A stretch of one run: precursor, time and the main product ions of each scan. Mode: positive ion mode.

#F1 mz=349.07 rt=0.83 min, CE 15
<pre>
(218.99,100)
(138.94,78)
(261.03,71)
(190.96,34)
(164.95,26)
(104.94,24)
(146.94,24)
(162.97,19)
(157.95,18)
(138.94,16)
(245.29,14)
(262.03,14)
(123.94,13)
(82.86,13)
(176.98,13)
(311.77,13)
(221.00,12)
(330.05,12)
(265.78,12)
(206.99,12)
(146.95,11)
(130.04,11)
</pre>

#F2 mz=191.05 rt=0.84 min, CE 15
<pre>
(56.83,100)
(147.08,41)
(95.50,38)
(182.57,31)
(170.24,29)
(173.67,28)
(51.94,20)
(96.46,19)
(140.45,18)
(146.82,18)
(62.74,18)
(135.60,18)
(135.02,17)
(87.31,17)
(174.20,16)
(112.99,15)
(114.00,15)
(125.65,14)
(103.47,13)
(133.20,13)
(92.82,13)
(60.31,13)
</pre>

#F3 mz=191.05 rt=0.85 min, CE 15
<pre>
(79.05,100)
(138.22,50)
(78.98,45)
(50.52,43)
(116.78,43)
(98.73,43)
(117.99,40)
(101.00,36)
(147.56,36)
(77.00,35)
(142.87,34)
(111.00,31)
(97.07,30)
(164.06,30)
(178.10,27)
(89.00,26)
(119.01,26)
(113.34,25)
(56.48,24)
(71.04,24)
(56.29,23)
(96.60,22)
</pre>

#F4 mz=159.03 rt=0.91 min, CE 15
<pre>
(116.99,100)
(59.45,67)
(129.02,50)
(135.15,47)
(57.93,46)
(159.03,42)
(143.03,42)
(80.51,41)
(86.25,41)
(156.92,41)
(94.35,37)
(123.64,35)
(71.04,35)
(67.06,34)
(117.99,34)
(85.32,33)
(88.51,32)
(76.51,31)
(99.68,31)
(152.13,30)
(107.59,29)
(120.24,29)
</pre>

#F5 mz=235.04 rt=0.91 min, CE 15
<pre>
(138.94,100)
(55.66,55)
(78.98,53)
(116.76,50)
(164.95,34)
(139.94,32)
(156.95,32)
(174.97,32)
(210.09,28)
(164.12,28)
(137.58,26)
(209.65,26)
(128.20,24)
(116.24,21)
(235.20,19)
(162.97,18)
(235.04,18)
(50.55,17)
(58.23,16)
(70.21,15)
(135.00,15)
(194.96,15)
</pre>

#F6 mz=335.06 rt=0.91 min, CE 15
<pre>
(138.94,100)
(261.03,55)
(156.95,39)
(162.97,37)
(218.99,34)
(190.96,31)
(159.03,30)
(200.98,28)
(164.95,20)
(122.95,18)
(194.96,17)
(50.89,15)
(139.94,14)
(140.95,13)
(188.98,11)
(78.98,10)
(232.97,9)
(79.05,9)
(81.06,7)
(182.98,7)
(262.03,7)
(260.02,7)
</pre>

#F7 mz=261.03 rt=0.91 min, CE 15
<pre>
(54.12,100)
(162.97,71)
(220.04,41)
(124.30,39)
(138.94,39)
(96.99,29)
(220.00,26)
(176.99,25)
(183.15,24)
(104.94,22)
(176.95,22)
(122.95,20)
(188.04,20)
(140.95,19)
(143.07,19)
(232.77,19)
(122.94,19)
(77.12,18)
(156.95,18)
(216.48,16)
(206.17,15)
(218.99,15)
</pre>

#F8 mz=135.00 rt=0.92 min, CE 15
<pre>
(78.98,100)
(74.52,17)
(56.65,16)
(66.72,15)
(122.58,10)
</pre>

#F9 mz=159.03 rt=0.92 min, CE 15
<pre>
(85.00,100)
(141.03,88)
(62.99,82)
(103.01,63)
(116.99,57)
(131.00,56)
(115.01,50)
(130.02,50)
(116.01,49)
(104.43,45)
(129.03,45)
(113.00,41)
(115.84,41)
(78.98,31)
(104.99,25)
(116.00,22)
(159.04,21)
(115.20,19)
(55.02,18)
(73.02,17)
(63.14,16)
(105.28,15)
</pre>

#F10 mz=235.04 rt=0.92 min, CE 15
<pre>
(235.04,100)
(156.95,81)
(138.94,80)
(194.96,60)
(120.93,44)
(82.06,39)
(235.36,34)
(217.03,28)
(146.95,27)
(180.94,27)
(78.98,24)
(190.96,24)
(131.00,23)
(177.08,23)
(164.95,22)
(133.02,20)
(122.94,17)
(195.79,16)
(224.79,14)
(166.92,13)
</pre>

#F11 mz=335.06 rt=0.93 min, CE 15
<pre>
(138.94,100)
(261.03,67)
(218.99,48)
(164.95,33)
(122.95,33)
(156.95,25)
(162.97,25)
(194.96,18)
(159.03,17)
(190.96,16)
(139.94,16)
(262.04,16)
(200.98,15)
(140.94,15)
(140.95,14)
(202.96,13)
(174.97,11)
(78.98,10)
(191.96,10)
(148.96,9)
(220.97,9)
(176.99,9)
</pre>

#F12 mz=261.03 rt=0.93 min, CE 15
<pre>
(138.94,100)
(122.95,71)
(104.94,48)
(190.96,33)
(78.98,27)
(164.95,25)
(182.97,25)
(134.08,24)
(192.32,24)
(201.99,24)
(219.00,23)
(146.94,21)
(203.97,20)
(162.75,20)
(123.94,19)
(162.97,16)
(105.94,15)
(134.74,15)
(140.95,15)
(248.09,14)
(152.57,13)
(134.94,13)
</pre>

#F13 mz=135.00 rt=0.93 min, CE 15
<pre>
(107.01,100)
(115.72,42)
(135.00,42)
(81.04,40)
(100.95,38)
(54.91,33)
</pre>

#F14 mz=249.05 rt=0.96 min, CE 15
<pre>
(168.08,100)
(249.05,94)
(111.08,83)
(230.05,81)
(127.95,71)
(111.19,67)
(138.09,66)
(109.06,58)
(177.10,53)
(164.95,42)
(189.06,39)
</pre>

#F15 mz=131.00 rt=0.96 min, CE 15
<pre>
(62.99,100)
(107.01,89)
(78.98,71)
(104.99,42)
</pre>

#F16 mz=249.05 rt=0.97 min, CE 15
<pre>
(156.95,100)
(122.94,60)
(182.13,46)
(110.09,44)
(183.08,40)
</pre>

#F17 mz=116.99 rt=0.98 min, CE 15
<pre>
(89.00,100)
</pre>

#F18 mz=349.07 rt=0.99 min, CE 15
<pre>
(122.95,100)
(138.94,77)
(95.69,75)
(218.99,68)
(261.03,55)
(262.03,51)
(162.97,49)
(164.95,47)
(219.99,45)
(190.97,40)
(268.72,35)
(139.34,29)
(79.28,29)
(68.16,29)
(188.98,27)
(284.94,27)
(334.77,27)
(139.94,26)
(126.99,25)
(146.55,25)
(99.07,24)
(198.53,24)
</pre>

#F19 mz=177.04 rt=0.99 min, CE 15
<pre>
(78.98,100)
(160.03,50)
(116.99,45)
(115.01,45)
(85.17,37)
(159.03,37)
(135.00,36)
(61.01,28)
(81.30,27)
(87.00,25)
(121.06,23)
(115.38,21)
(177.00,20)
(161.04,19)
(155.68,18)
(120.98,17)
(132.01,17)
(103.00,17)
(117.71,17)
(157.56,17)
(134.92,16)
(145.67,16)
</pre>

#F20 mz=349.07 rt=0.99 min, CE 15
<pre>
(261.04,100)
(218.99,91)
(156.95,56)
(200.98,47)
(138.94,44)
(164.95,35)
(122.95,34)
(190.96,30)
(162.97,27)
(203.00,25)
(146.94,22)
(174.97,21)
(262.04,18)
(131.01,14)
(131.04,14)
(164.95,14)
(174.95,12)
(130.03,12)
(139.19,12)
(146.98,11)
(345.70,11)
(163.97,11)
</pre>

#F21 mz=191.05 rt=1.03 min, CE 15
<pre>
(149.87,100)
(84.18,93)
(163.71,88)
(152.37,81)
(137.28,72)
(67.12,68)
(104.07,68)
(175.43,58)
(66.23,57)
(91.58,52)
(129.50,52)
(149.61,52)
(177.60,52)
(128.40,51)
(137.16,49)
(148.37,49)
(70.68,48)
(127.36,48)
(59.09,47)
(64.89,45)
(120.97,42)
(78.98,41)
</pre>

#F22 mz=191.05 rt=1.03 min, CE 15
<pre>
(149.48,100)
(136.34,75)
(97.00,62)
(111.91,54)
(156.64,52)
(141.02,51)
(103.01,47)
(149.02,44)
(131.01,44)
(57.62,44)
(62.99,44)
(128.01,43)
(61.08,38)
(151.08,33)
(103.01,30)
(112.99,30)
(177.13,30)
(141.06,27)
(157.02,24)
</pre>

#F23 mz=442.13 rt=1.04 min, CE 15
<pre>
(62.64,100)
(420.08,66)
(331.44,63)
(423.48,61)
(137.11,60)
(104.61,59)
(159.03,53)
(132.53,53)
(135.00,51)
(93.14,48)
(74.77,44)
(52.22,44)
(267.52,44)
(98.66,40)
(73.39,39)
(126.18,39)
(55.88,36)
(381.69,36)
(52.91,36)
(371.76,36)
(86.18,35)
(113.95,35)
</pre>

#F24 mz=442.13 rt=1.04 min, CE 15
<pre>
(159.03,100)
(135.00,32)
(248.46,22)
(334.33,21)
(220.49,19)
(425.23,17)
(177.04,16)
(391.01,16)
(115.01,13)
(269.25,13)
(160.03,13)
(172.44,12)
(112.12,12)
(335.55,11)
(365.16,11)
(285.11,10)
(383.61,10)
(232.99,10)
(289.52,10)
(257.16,9)
(319.10,9)
(344.29,9)
</pre>

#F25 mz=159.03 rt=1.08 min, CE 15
<pre>
(60.70,100)
(78.80,100)
(78.98,87)
(64.85,80)
(141.02,71)
(62.99,66)
(62.03,65)
(142.14,62)
(83.79,61)
(103.01,59)
(140.11,59)
(108.11,57)
(60.08,52)
(70.01,52)
(118.43,52)
(82.09,51)
(102.39,51)
(74.48,50)
(104.07,50)
(115.01,50)
(150.78,49)
(159.15,49)
</pre>

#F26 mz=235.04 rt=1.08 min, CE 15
<pre>
(61.59,100)
(138.94,93)
(235.04,74)
(77.57,53)
(78.98,39)
(152.10,38)
(173.96,31)
(172.96,30)
(195.96,28)
(156.94,21)
(160.07,19)
(115.04,19)
(91.23,18)
(97.01,17)
(109.38,16)
(79.98,16)
(104.94,15)
(158.05,15)
(83.39,14)
(148.06,14)
(137.07,13)
(200.64,12)
</pre>

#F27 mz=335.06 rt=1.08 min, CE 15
<pre>
(138.94,100)
(261.03,62)
(218.99,54)
(156.95,34)
(200.98,29)
(162.97,28)
(122.95,26)
(159.03,21)
(262.03,17)
(174.97,16)
(190.96,16)
(220.97,15)
(140.95,15)
(79.05,15)
(194.95,13)
(78.98,12)
(140.93,11)
(190.97,11)
(202.96,9)
(164.95,9)
(139.94,9)
(217.01,9)
</pre>

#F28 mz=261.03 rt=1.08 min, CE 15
<pre>
(138.94,100)
(164.95,42)
(180.96,35)
(254.09,31)
(104.78,29)
(114.22,26)
(233.09,25)
(139.94,24)
(181.98,24)
(164.95,22)
(106.94,20)
(252.78,19)
(146.95,19)
(145.07,17)
(200.98,17)
(162.97,17)
(164.97,16)
(191.97,16)
(158.94,16)
(178.96,14)
(202.07,14)
(136.96,13)
</pre>

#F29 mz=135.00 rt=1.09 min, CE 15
<pre>
(104.99,100)
(85.44,91)
(78.98,85)
(91.05,59)
(78.00,41)
</pre>

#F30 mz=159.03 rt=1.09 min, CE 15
<pre>
(103.01,100)
(116.99,78)
(87.02,74)
(132.00,62)
(131.06,49)
(112.99,48)
(141.02,41)
(101.00,37)
(81.06,35)
(61.01,34)
(135.06,34)
(101.00,34)
(131.00,33)
(115.01,32)
(86.28,29)
(113.13,29)
(108.99,28)
(79.05,26)
(159.30,26)
(96.01,23)
(159.03,22)
(121.02,19)
</pre>

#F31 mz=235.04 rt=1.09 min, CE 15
<pre>
(235.04,100)
(148.96,56)
(156.95,48)
(138.94,45)
(149.00,39)
(115.01,35)
(165.68,34)
(194.96,32)
(138.94,30)
(67.29,28)
(146.94,27)
(78.98,23)
(198.90,23)
(174.97,22)
(138.90,19)
(180.09,16)
(68.25,14)
(97.30,14)
(139.08,14)
(131.32,13)
(105.97,12)
</pre>

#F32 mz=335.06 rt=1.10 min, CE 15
<pre>
(138.94,100)
(218.99,54)
(261.03,42)
(122.95,37)
(156.95,34)
(164.95,31)
(190.96,27)
(162.97,25)
(194.96,17)
(200.98,15)
(140.95,15)
(262.04,15)
(122.94,14)
(159.03,13)
(202.96,11)
(116.99,10)
(220.99,10)
(201.98,9)
(78.98,9)
(182.98,9)
(188.98,9)
(148.96,8)
</pre>

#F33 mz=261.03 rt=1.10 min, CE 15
<pre>
(138.94,100)
(195.05,49)
(86.05,48)
(146.94,48)
(187.01,41)
(97.07,39)
(130.02,37)
(109.98,33)
(107.08,32)
(79.05,29)
(121.02,29)
(203.06,29)
(154.51,28)
(161.00,26)
(175.07,25)
(153.24,24)
(134.94,22)
(163.07,22)
(218.99,21)
(122.94,19)
(136.96,19)
(160.31,18)
</pre>

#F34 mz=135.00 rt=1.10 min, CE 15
<pre>
(104.99,100)
(119.98,51)
(57.43,46)
(94.06,35)
(107.01,26)
(78.98,25)
</pre>

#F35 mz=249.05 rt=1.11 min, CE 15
<pre>
(68.34,100)
(91.77,14)
(154.07,13)
(68.04,13)
(68.08,11)
(172.58,11)
(125.34,11)
(197.43,10)
(92.06,10)
(57.32,10)
(232.60,10)
(117.36,9)
(168.18,9)
(196.61,9)
(116.77,9)
(65.79,9)
(87.24,9)
(115.05,8)
(74.73,8)
(78.44,8)
(57.25,8)
(74.47,8)
</pre>

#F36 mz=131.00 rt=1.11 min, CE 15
<pre>
(91.69,100)
(103.04,98)
(72.81,73)
(112.99,65)
(73.60,58)
(104.99,46)
(115.01,40)
(112.24,31)
(97.36,29)
</pre>

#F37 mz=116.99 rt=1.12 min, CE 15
<pre>
(92.05,100)
(59.25,85)
</pre>

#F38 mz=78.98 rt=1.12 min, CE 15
<pre>
(63.17,100)
</pre>

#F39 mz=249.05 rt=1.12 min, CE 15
<pre>
(249.05,100)
(249.05,77)
(164.95,74)
(207.14,62)
(166.06,53)
(118.03,50)
(164.10,50)
(211.13,48)
(125.08,47)
(235.16,47)
(138.94,46)
(138.94,46)
(242.08,43)
(146.05,38)
(175.00,36)
(132.07,34)
(149.02,33)
(162.94,33)
(113.07,26)
(155.34,24)
</pre>

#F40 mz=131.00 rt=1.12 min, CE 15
<pre>
(86.98,100)
(78.98,78)
(88.22,54)
(66.13,38)
</pre>

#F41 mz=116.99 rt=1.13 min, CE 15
<pre>
(56.18,100)
(78.98,81)
(111.95,81)
(75.60,59)
(68.92,44)
</pre>

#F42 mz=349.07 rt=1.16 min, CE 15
<pre>
(218.99,100)
(146.95,88)
(122.95,71)
(138.94,68)
(146.98,62)
(261.03,48)
(320.60,47)
(156.95,44)
(301.88,41)
(55.57,41)
(190.96,38)
(156.15,34)
(188.98,34)
(162.97,33)
(161.62,32)
(65.38,31)
(57.08,31)
(150.24,29)
(331.84,29)
(219.99,28)
(64.36,27)
(153.83,26)
</pre>

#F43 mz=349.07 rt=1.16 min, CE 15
<pre>
(138.94,100)
(122.95,59)
(218.99,48)
(156.95,28)
(190.96,25)
(261.03,23)
(162.97,22)
(162.97,20)
(164.95,19)
(156.94,16)
(200.98,16)
(146.94,16)
(140.95,15)
(258.31,14)
(261.04,14)
(190.97,14)
(218.99,13)
(191.31,13)
(79.05,12)
(139.01,12)
(182.97,11)
(263.03,11)
</pre>

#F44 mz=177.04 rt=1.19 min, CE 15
<pre>
(159.03,100)
(78.98,76)
(135.00,64)
(91.99,45)
(131.00,43)
(137.00,31)
(133.00,28)
(101.00,25)
(116.99,24)
(86.98,23)
(103.01,21)
(141.02,19)
(150.09,16)
(160.03,14)
(85.00,13)
(163.08,12)
(138.01,11)
(159.41,11)
(113.00,11)
(132.03,10)
(112.02,10)
(62.99,9)
</pre>

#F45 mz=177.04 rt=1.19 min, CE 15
<pre>
(78.98,100)
(62.99,78)
(159.03,77)
(116.99,70)
(103.01,54)
(135.00,52)
(133.02,43)
(136.00,42)
(160.03,41)
(136.01,32)
(113.56,21)
(113.03,16)
(150.05,16)
(115.01,14)
(116.99,13)
(161.03,11)
(131.01,11)
(92.99,10)
(112.99,10)
</pre>

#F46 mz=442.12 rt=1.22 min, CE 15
<pre>
(159.03,100)
(162.38,31)
(100.76,30)
(157.17,29)
(192.40,29)
(98.99,28)
(135.00,27)
(64.92,27)
(274.03,25)
(78.98,24)
(442.03,21)
(196.57,21)
(238.29,21)
(277.60,21)
(303.99,20)
(145.30,20)
(187.66,19)
(156.12,19)
(286.68,18)
(85.60,18)
(206.99,18)
(362.07,18)
</pre>

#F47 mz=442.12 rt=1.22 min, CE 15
<pre>
(159.03,100)
(407.69,41)
(382.93,38)
(214.06,37)
(135.00,35)
(135.12,34)
(316.63,34)
(397.16,33)
(113.03,32)
(345.16,31)
(322.79,27)
(434.13,26)
(273.72,25)
(402.86,24)
(269.20,20)
(140.93,19)
(357.16,19)
(439.26,19)
(141.02,17)
(313.19,17)
(261.04,17)
(100.91,16)
</pre>

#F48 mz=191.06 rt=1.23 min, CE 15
<pre>
(85.69,100)
(68.08,99)
(52.81,93)
(156.75,82)
(114.65,79)
(160.77,77)
(129.03,67)
(165.18,67)
(77.00,66)
(158.58,63)
(183.65,62)
(96.82,60)
(55.12,58)
(182.30,57)
(63.78,56)
(129.94,56)
(159.39,54)
(166.04,53)
(54.43,52)
(57.01,51)
(73.75,49)
(67.95,48)
</pre>

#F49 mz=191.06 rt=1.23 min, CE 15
<pre>
(104.01,100)
(178.06,92)
(100.53,65)
(63.99,60)
(133.02,50)
(62.98,50)
(117.99,45)
(73.00,43)
(174.08,42)
(93.99,40)
(113.10,37)
(156.95,37)
(136.04,33)
(77.00,33)
(78.98,32)
(141.62,32)
(111.26,27)
(133.02,19)
</pre>

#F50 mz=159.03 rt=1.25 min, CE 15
<pre>
(159.03,100)
(116.99,95)
(129.64,75)
(120.87,61)
(115.01,58)
(141.02,58)
(113.00,56)
(53.56,52)
(131.04,49)
(54.49,45)
(74.01,41)
(76.79,41)
(86.75,41)
(111.02,41)
(96.82,40)
(95.45,39)
(82.89,37)
(105.70,37)
(154.25,37)
(114.49,36)
(116.41,36)
(133.05,36)
</pre>

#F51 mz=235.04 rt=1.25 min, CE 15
<pre>
(125.84,100)
(235.04,76)
(138.94,55)
(55.18,33)
(195.96,33)
(218.99,33)
(77.14,32)
(204.52,28)
(141.02,27)
(141.25,27)
(158.96,26)
(165.95,25)
(152.35,25)
(81.06,23)
(120.93,22)
(156.94,22)
(166.93,21)
(176.19,20)
(156.95,18)
(214.03,15)
(78.98,14)
(148.96,14)
</pre>

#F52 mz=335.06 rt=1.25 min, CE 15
<pre>
(138.94,100)
(218.99,47)
(261.03,42)
(156.95,31)
(162.97,27)
(122.95,24)
(190.96,22)
(200.98,21)
(194.96,14)
(159.03,14)
(261.04,13)
(140.95,13)
(164.95,13)
(262.03,12)
(140.93,11)
(190.96,11)
(202.96,10)
(122.94,10)
(220.97,10)
(219.99,8)
(189.69,8)
(174.97,7)
</pre>

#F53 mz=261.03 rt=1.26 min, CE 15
<pre>
(104.94,100)
(138.94,87)
(162.98,86)
(120.91,72)
(147.26,69)
(138.94,69)
(122.95,69)
(139.94,63)
(78.98,60)
(126.99,54)
(200.98,52)
(156.95,43)
(177.99,42)
(218.99,40)
(218.92,37)
(139.54,32)
(136.96,32)
(203.06,31)
(106.93,30)
(182.07,29)
(188.12,28)
(148.96,25)
</pre>

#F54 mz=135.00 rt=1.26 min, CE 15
<pre>
(121.03,100)
</pre>

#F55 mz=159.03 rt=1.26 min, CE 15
<pre>
(116.99,100)
(159.03,79)
(131.00,77)
(78.98,69)
(85.00,53)
(111.02,44)
(115.01,44)
(116.01,29)
(99.02,27)
(111.26,27)
(100.01,26)
(112.99,22)
(107.06,21)
(131.02,21)
(89.00,18)
(115.01,15)
(129.02,14)
(62.98,13)
(103.01,13)
(101.00,12)
</pre>

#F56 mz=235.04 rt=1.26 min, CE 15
<pre>
(235.03,100)
(156.95,99)
(138.94,91)
(176.64,62)
(121.93,49)
(158.95,41)
(177.11,40)
(131.44,34)
(120.93,30)
(131.00,30)
(139.94,30)
(127.07,28)
(154.02,25)
(157.07,21)
(104.99,18)
(51.79,16)
(79.98,15)
(111.53,15)
(188.99,15)
</pre>

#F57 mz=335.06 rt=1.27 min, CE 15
<pre>
(138.94,100)
(261.03,44)
(218.99,34)
(162.97,21)
(156.95,20)
(164.95,18)
(139.94,14)
(190.96,13)
(194.96,13)
(122.95,10)
(200.98,10)
(159.03,9)
(131.00,8)
(140.95,8)
(262.04,8)
(202.96,8)
(140.93,8)
(78.98,7)
(148.96,7)
(166.93,6)
(116.99,6)
(219.99,6)
</pre>

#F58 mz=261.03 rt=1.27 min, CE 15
<pre>
(196.98,100)
(142.95,96)
(102.00,77)
(152.95,74)
(205.06,68)
(126.04,67)
(78.98,62)
(131.00,62)
(182.97,61)
(62.99,58)
(218.99,54)
(122.95,52)
(216.08,52)
(138.96,51)
(148.43,48)
(149.94,42)
(93.04,41)
(190.97,36)
(114.96,30)
(164.97,30)
(152.98,30)
(156.95,29)
</pre>

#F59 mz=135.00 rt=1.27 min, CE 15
<pre>
(135.00,100)
(78.98,63)
(113.37,31)
</pre>

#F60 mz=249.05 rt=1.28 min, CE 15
<pre>
(170.00,100)
(55.61,59)
(159.26,50)
(57.88,41)
(131.47,40)
(241.68,39)
(243.94,37)
(56.61,37)
(249.05,36)
(139.88,35)
(140.26,35)
(154.46,35)
(74.92,34)
(137.05,34)
(153.27,34)
(76.86,33)
(147.22,33)
(159.63,33)
(166.80,33)
(66.54,33)
(57.43,32)
(79.93,32)
</pre>

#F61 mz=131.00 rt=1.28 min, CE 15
<pre>
(89.29,100)
(88.07,75)
(90.81,58)
(131.00,53)
(91.19,41)
(96.34,37)
(112.99,33)
(108.36,31)
(89.19,27)
</pre>

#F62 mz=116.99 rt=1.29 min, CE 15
<pre>
(117.08,100)
(69.09,94)
(65.50,54)
(74.09,54)
</pre>

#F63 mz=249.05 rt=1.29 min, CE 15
<pre>
(107.31,100)
(249.05,75)
(120.94,62)
(175.02,57)
(103.05,56)
(107.03,43)
(84.28,40)
(197.03,40)
(142.98,35)
(111.99,31)
(196.96,24)
</pre>

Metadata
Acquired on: Waters SYNAPT G2-S
